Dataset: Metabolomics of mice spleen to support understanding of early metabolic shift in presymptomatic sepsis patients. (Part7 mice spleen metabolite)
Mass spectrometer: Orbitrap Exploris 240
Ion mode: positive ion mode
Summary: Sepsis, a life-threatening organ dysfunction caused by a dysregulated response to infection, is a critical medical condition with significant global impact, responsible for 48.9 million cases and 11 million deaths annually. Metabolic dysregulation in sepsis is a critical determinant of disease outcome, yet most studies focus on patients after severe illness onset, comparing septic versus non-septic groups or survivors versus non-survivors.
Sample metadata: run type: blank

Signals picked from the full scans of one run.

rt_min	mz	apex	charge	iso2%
0.99	139.018	1.8e5	-	-
0.99	224.927	1.8e5	-	-
0.99	110.039	1.8e5	-	-
0.99	149.002	1.7e5	-	-
0.99	111.023	1.6e5	-	-
0.99	106.992	1.5e5	-	-
0.99	125.002	1.1e5	-	-
0.99	252.922	9.9e4	-	-
0.99	97.008	9.2e4	-	-
0.99	223.943	9.2e4	-	-
0.99	78.013	9.0e4	-	-
0.99	138.034	7.6e4	-	-
0.99	352.847	7.4e4	-	-
0.99	78.997	6.7e4	-	-
0.99	459.869	5.5e4	-	-
0.99	125.039	5.3e4	-	-
0.99	265.930	5.0e4	-	-
0.99	251.938	5.0e4	-	-
0.99	279.909	4.6e4	-	-
0.99	183.985	4.5e4	-	-
0.99	95.040	4.5e4	-	-
0.99	334.836	4.1e4	-	-
0.99	238.943	3.4e4	-	-
0.99	177.972	3.2e4	-	-
1.00	152.013	1.6e5	-	-
1.00	167.013	4.8e4	-	-
1.00	225.944	4.6e4	-	-
1.00	258.251	2.3e4	-	-
1.02	138.967	2.9e5	-	-
1.02	137.970	2.5e5	-	-
1.02	76.967	2.1e5	-	-
1.02	130.965	1.7e5	-	-
1.02	248.900	1.6e5	-	-
1.02	102.970	1.5e5	-	-
1.02	75.969	1.3e5	-	-
1.02	116.986	8.6e4	-	-
1.02	287.896	8.4e4	-	-
1.02	138.981	8.0e4	-	-
1.02	92.962	7.7e4	-	-
1.02	93.980	6.1e4	-	-
1.02	230.890	5.2e4	-	-
1.02	251.899	4.9e4	-	-
1.02	250.901	3.7e4	-	-
1.02	137.983	3.5e4	-	-
1.02	266.912	3.4e4	-	-
1.02	166.988	3.2e4	-	-
1.02	94.991	2.7e4	-	-
1.02	247.917	2.3e4	-	-
1.02	227.939	2.0e4	-	-
1.02	88.952	1.9e4	-	-
1.03	266.887	2.0e5	-	-
1.03	121.954	1.9e5	-	-
1.03	136.986	1.5e5	-	-
1.03	139.965	1.0e5	-	-
1.03	265.889	9.6e4	-	-
1.03	267.871	8.7e4	-	-
1.03	284.898	8.2e4	-	-
1.03	92.996	7.3e4	-	-
1.03	268.887	5.5e4	-	-
1.03	77.965	5.4e4	-	-
1.03	266.873	4.9e4	-	-
1.03	283.900	4.8e4	-	-
1.03	91.964	3.0e4	-	-
1.03	267.885	2.7e4	-	-
1.03	123.952	2.3e4	-	-
1.03	284.884	2.3e4	-	-
1.03	95.975	2.2e4	-	-
1.04	204.089	2.3e4	-	-
1.05	318.792	4.4e4	-	-
1.09	115.037	4.0e5	-	-
1.09	189.073	3.2e5	-	-
1.09	90.977	3.0e5	-	-
1.09	158.964	1.6e5	-	-
1.09	236.072	1.4e5	-	-
1.09	196.961	1.1e5	-	-
1.09	224.956	1.1e5	-	-
1.09	168.919	7.0e4	-	-
1.09	125.032	5.6e4	-	-
1.09	382.837	5.3e4	-	-
1.09	255.157	4.8e4	-	-
1.09	203.053	3.4e4	-	-
1.09	83.022	3.3e4	-	-
1.09	204.226	2.9e4	-	-
1.09	306.895	2.9e4	-	-
1.09	454.767	2.7e4	-	-
1.09	129.053	2.7e4	-	-
1.09	185.042	2.6e4	-	-
1.09	160.181	2.3e4	-	-
1.10	314.850	6.5e4	-	-
1.10	107.974	5.1e4	-	-
1.10	335.292	2.6e4	-	-
1.12	176.000	2.0e4	-	-
1.13	329.943	4.8e4	-	-
1.14	144.997	4.5e4	-	-
1.15	79.956	1.6e5	-	-
1.15	97.966	5.2e4	-	-
1.15	144.013	3.0e4	-	-
1.17	81.954	8.3e4	-	-
1.17	336.803	4.7e4	-	-
1.17	431.818	4.3e4	-	-
1.17	116.962	3.9e4	-	-
1.18	271.871	2.0e4	-	-
1.19	400.800	1.1e5	1	-
1.19	136.953	8.4e4	-	-
1.19	96.982	8.4e4	-	-
1.19	252.144	4.4e4	-	-
1.19	261.894	3.0e4	-	-
1.19	398.805	2.6e4	-	-
1.20	133.974	2.8e4	-	-
1.22	131.975	2.1e4	-	-
1.22	90.964	2.0e4	-	-
1.23	135.081	1.7e5	-	-
1.23	107.086	6.1e4	-	-
1.23	253.017	5.4e4	-	-
1.26	505.830	4.3e4	-	-
1.27	164.092	6.5e4	-	-
1.27	460.830	6.4e4	-	-
1.27	309.870	2.1e4	-	-
1.27	399.804	2.0e4	-	-
1.28	104.107	5.5e4	-	-
1.28	464.826	4.4e4	-	-
1.28	381.800	4.1e4	-	-
1.28	276.873	2.3e4	-	-
1.28	479.853	2.1e4	-	-
1.29	463.808	7.6e4	-	-
1.29	482.835	5.8e4	-	-
1.29	463.827	4.8e4	-	-
1.29	464.723	4.7e4	-	-
1.29	481.818	4.4e4	-	-
1.29	461.830	4.1e4	-	-
1.29	478.839	2.5e4	-	-
1.29	271.897	2.1e4	-	-
1.29	150.112	2.0e4	-	-
1.30	72.937	7.2e4	-	-
1.30	470.811	5.0e4	-	-
1.30	160.097	2.6e4	-	-
1.30	389.808	2.5e4	-	-
1.30	158.977	2.3e4	-	-
1.30	439.785	2.1e4	-	-
1.30	466.819	2.0e4	-	-
1.32	246.862	4.8e4	-	-
1.32	445.798	2.9e4	-	-
1.32	281.876	2.9e4	-	-
1.32	272.881	2.1e4	-	-
1.33	73.969	2.6e5	-	-
1.33	480.836	9.9e4	1	-
1.33	467.801	5.5e4	-	-
1.33	485.811	5.5e4	-	-
1.33	481.725	4.2e4	-	-
1.33	164.128	3.9e4	-	-
1.33	126.055	3.3e4	-	-
1.33	178.956	2.6e4	-	-
1.33	117.946	2.3e4	-	-
1.34	180.967	3.6e4	-	-
1.34	488.822	3.0e4	-	-
1.35	181.951	3.9e4	-	-
1.35	217.884	2.2e4	-	-
1.36	314.314	3.7e4	-	-
1.38	115.037	2.6e5	-	-
1.38	118.943	1.8e5	-	-
1.38	146.937	7.0e4	-	-
1.39	73.969	3.5e5	-	-
1.39	252.897	1.3e5	-	-
1.39	193.151	1.3e5	-	-
1.39	159.946	8.7e4	-	-
1.39	422.804	6.3e4	-	-
1.39	98.980	5.3e4	-	-
1.40	85.028	3.0e5	-	-
1.40	68.130	2.1e5	-	-
1.40	68.129	1.8e5	-	-
1.40	66.116	1.4e5	-	-
1.40	74.953	6.6e4	-	-
1.41	72.961	1.3e5	-	-
1.41	158.962	1.0e5	-	-
1.41	87.968	6.7e4	-	-
1.41	330.337	6.3e4	-	-
1.42	418.811	6.8e4	-	-
1.44	199.169	3.7e4	-	-
1.44	129.998	2.1e4	-	-
1.44	391.284	2.1e4	-	-
1.46	244.886	1.9e4	-	-
1.48	257.211	2.0e4	-	-
1.51	178.107	3.0e4	-	-
1.51	70.048	2.1e4	-	-
1.52	136.953	7.8e4	-	-
1.52	97.966	5.0e4	-	-
1.54	96.982	7.7e4	-	-
1.54	175.988	6.1e4	-	-
1.54	177.972	2.9e4	-	-
1.54	398.805	2.8e4	-	-
1.54	178.956	2.4e4	-	-
1.54	71.049	2.0e4	-	-
1.55	252.144	3.5e5	-	-
1.55	163.940	2.7e5	-	-
1.55	177.956	2.1e5	-	-
1.55	480.836	2.1e5	1	66
1.55	484.828	1.9e5	1	17
1.55	134.961	1.9e5	-	-
1.55	470.811	1.8e5	-	-
1.55	463.809	1.5e5	-	-
1.55	460.830	1.1e5	-	-
1.55	112.051	1.1e5	-	-
1.55	481.819	9.6e4	-	-
1.55	485.811	9.2e4	-	-
1.55	488.822	9.1e4	-	-
1.55	181.951	8.4e4	-	-
1.55	180.967	8.0e4	-	-
1.55	164.948	8.0e4	-	-
1.55	322.879	8.0e4	-	-
1.55	184.073	7.9e4	-	-
1.55	471.795	7.1e4	-	-
1.55	461.830	6.9e4	-	-
1.55	114.066	6.6e4	-	-
1.55	279.884	6.3e4	-	-
1.55	505.831	6.1e4	-	-
1.55	309.870	5.9e4	-	-
1.55	489.806	5.8e4	-	-
1.55	445.798	5.1e4	-	-
1.55	217.082	4.9e4	-	-
1.55	154.982	4.8e4	-	-
1.55	466.819	4.6e4	-	-
1.55	160.961	4.6e4	-	-
1.55	465.807	4.2e4	-	-
1.55	389.808	3.9e4	-	-
1.55	135.945	3.7e4	-	-
1.55	426.798	3.5e4	-	-
1.55	479.852	3.2e4	-	-
1.55	495.834	3.2e4	-	-
1.55	487.838	3.2e4	-	-
1.55	308.887	3.2e4	-	-
1.55	408.787	3.1e4	-	-
1.55	478.840	3.1e4	-	-
1.55	145.930	3.0e4	-	-
1.55	214.107	2.9e4	-	-
1.55	509.720	2.8e4	-	-
1.55	483.817	2.7e4	-	-
1.55	439.785	2.6e4	-	-
1.55	425.814	2.5e4	-	-
1.55	271.897	2.5e4	-	-
1.55	461.812	2.5e4	-	-
1.55	130.965	2.3e4	-	-
1.55	521.721	2.3e4	-	-
1.55	158.977	2.3e4	-	-
1.55	152.972	2.3e4	-	-
1.55	401.802	2.2e4	-	-
1.55	130.982	2.2e4	-	-
1.55	274.858	2.2e4	-	-
1.55	383.801	2.2e4	-	-
1.55	495.796	2.0e4	-	-
1.55	449.791	2.0e4	-	-
1.55	134.003	1.9e4	-	-
1.55	275.889	1.9e4	-	-
1.55	156.102	1.9e4	-	-
1.57	84.044	2.4e5	-	-
1.57	172.992	2.0e5	-	-
1.57	90.971	1.5e5	-	-
1.57	467.801	9.1e4	-	-
1.57	94.065	5.0e4	-	-
1.57	294.884	3.3e4	-	-
1.57	276.873	2.4e4	-	-
1.57	172.008	2.4e4	-	-
1.57	144.013	2.0e4	-	-
1.58	103.050	4.8e4	-	-
1.58	145.954	3.1e4	-	-
1.59	144.997	3.3e4	-	-
1.64	114.091	2.8e5	-	-
1.68	150.112	3.6e4	-	-
1.77	192.123	2.6e4	-	-
1.79	116.962	4.0e4	-	-
1.79	174.113	2.5e4	-	-
1.82	166.987	2.4e4	-	-
1.86	254.139	4.3e4	-	-
1.87	104.963	7.3e4	-	-
1.87	145.134	6.1e4	-	-
1.87	173.961	4.6e4	-	-
1.87	102.972	2.9e4	-	-
1.88	429.824	3.2e4	-	-
1.88	258.901	2.6e4	-	-
1.88	103.979	2.5e4	-	-
1.88	486.830	2.0e4	-	-
1.89	132.958	2.9e5	-	-
1.89	114.091	2.8e5	-	-
1.89	431.818	1.1e5	1	19
1.89	295.892	5.2e4	-	-
1.89	149.961	5.1e4	-	-
1.89	149.081	4.1e4	-	-
1.89	163.977	3.8e4	-	-
1.89	116.107	2.1e4	-	-
1.89	277.881	2.0e4	-	-
1.89	178.123	2.0e4	-	-
1.91	167.091	3.2e5	1	-
1.91	159.013	1.1e5	-	-
1.91	75.044	4.6e4	-	-
1.91	119.070	3.6e4	-	-
1.91	93.055	2.3e4	-	-
1.91	131.961	2.0e4	-	-
1.92	159.113	5.0e4	-	-
1.92	225.126	3.5e4	-	-
1.92	184.118	2.4e4	-	-
1.93	189.073	1.6e5	-	-
1.93	88.968	3.5e4	-	-
1.93	192.972	2.7e4	-	-
1.93	430.823	2.2e4	-	-
1.93	141.066	1.9e4	-	-
1.96	322.916	3.8e4	-	-
1.98	146.118	1.4e5	1	-
1.99	114.091	2.9e5	-	-
1.99	150.969	1.7e5	-	-
2.04	129.139	2.1e4	-	-
2.13	161.096	2.3e4	-	-
2.17	190.988	2.0e4	-	-
2.19	106.086	1.8e5	-	-
2.25	114.091	2.7e5	-	-
2.27	185.185	4.2e4	-	-
2.28	118.962	2.1e4	-	-
2.35	107.974	4.8e4	-	-
2.45	152.107	3.9e4	-	-
2.57	90.964	2.1e4	-	-
2.63	104.071	1.3e5	-	-
2.89	88.112	2.6e4	-	-
2.93	192.159	3.1e4	-	-
3.02	136.953	7.2e4	-	-
3.02	139.965	3.8e4	-	-
3.02	176.000	2.4e4	-	-
3.05	284.884	2.0e4	-	-
3.10	114.091	2.7e5	-	-
3.14	258.251	2.9e4	-	-
3.18	93.980	2.2e4	-	-
3.31	265.875	2.6e4	-	-
3.35	263.889	2.9e5	-	-
3.35	262.877	4.6e4	-	-
3.37	88.076	2.4e5	-	-
3.42	265.889	5.3e4	-	-
3.42	466.723	2.2e4	-	-
3.44	306.895	2.4e4	-	-
3.49	246.862	5.9e4	-	-
3.50	261.894	3.9e4	-	-
3.50	467.746	2.2e4	-	-
3.51	464.722	6.4e4	-	-
3.51	217.884	2.6e4	-	-
3.53	181.951	3.6e4	-	-
3.53	420.788	2.1e4	-	-
3.54	336.803	5.8e4	-	-
3.54	152.057	4.4e4	-	-
3.54	235.894	2.6e4	-	-
3.56	257.247	1.3e5	-	-
3.58	159.946	3.7e4	-	-
3.63	262.892	1.9e4	-	-
3.69	349.811	2.1e4	-	-
3.70	313.310	1.7e5	-	-
3.74	264.873	3.2e5	-	-
3.75	318.792	8.2e4	-	-
3.77	582.658	2.3e4	-	-
3.79	114.091	2.8e5	-	-
3.79	281.899	1.0e5	-	-
3.81	282.883	1.4e5	-	-
3.85	90.948	7.7e4	-	-
3.85	133.974	2.8e4	-	-
3.85	471.795	2.0e4	-	-
3.92	178.956	2.0e4	-	-
3.94	134.961	8.6e4	-	-
4.00	221.113	3.2e4	-	-
4.02	136.986	5.5e4	-	-
4.02	273.108	2.1e4	-	-
4.03	477.391	9.6e4	1	-
4.03	382.239	6.6e4	-	-
4.03	359.041	6.5e4	-	-
4.03	287.087	6.4e4	-	-
4.03	360.025	6.4e4	-	-
4.03	487.945	5.2e4	-	-
4.03	383.247	4.4e4	-	-
4.03	483.172	4.2e4	-	-
4.03	132.065	4.1e4	-	-
4.03	259.092	3.7e4	-	-
4.03	240.094	3.1e4	-	-
4.03	283.093	3.0e4	-	-
4.03	260.100	2.6e4	-	-
4.03	458.942	2.6e4	-	-
4.03	308.249	2.3e4	-	-
4.03	405.022	2.3e4	-	-
4.03	264.071	2.2e4	-	-
4.03	361.041	2.0e4	-	-
4.04	241.083	8.8e4	-	-
4.04	164.147	6.3e4	-	-
4.04	337.241	5.1e4	-	-
4.04	143.162	4.0e4	-	-
4.04	138.981	2.6e4	-	-
4.06	140.152	1.9e5	-	-
4.06	94.147	9.7e4	-	-
4.10	139.146	2.5e4	-	-
4.14	79.956	1.2e5	-	-
4.14	252.144	9.1e4	-	-
4.14	81.954	4.7e4	-	-
4.14	266.873	3.2e4	-	-
4.14	98.980	3.2e4	-	-
4.16	314.314	4.1e4	-	-
4.18	114.091	2.6e5	-	-
4.18	163.940	8.8e4	-	-
4.18	94.065	5.0e4	-	-
4.18	294.908	3.9e4	-	-
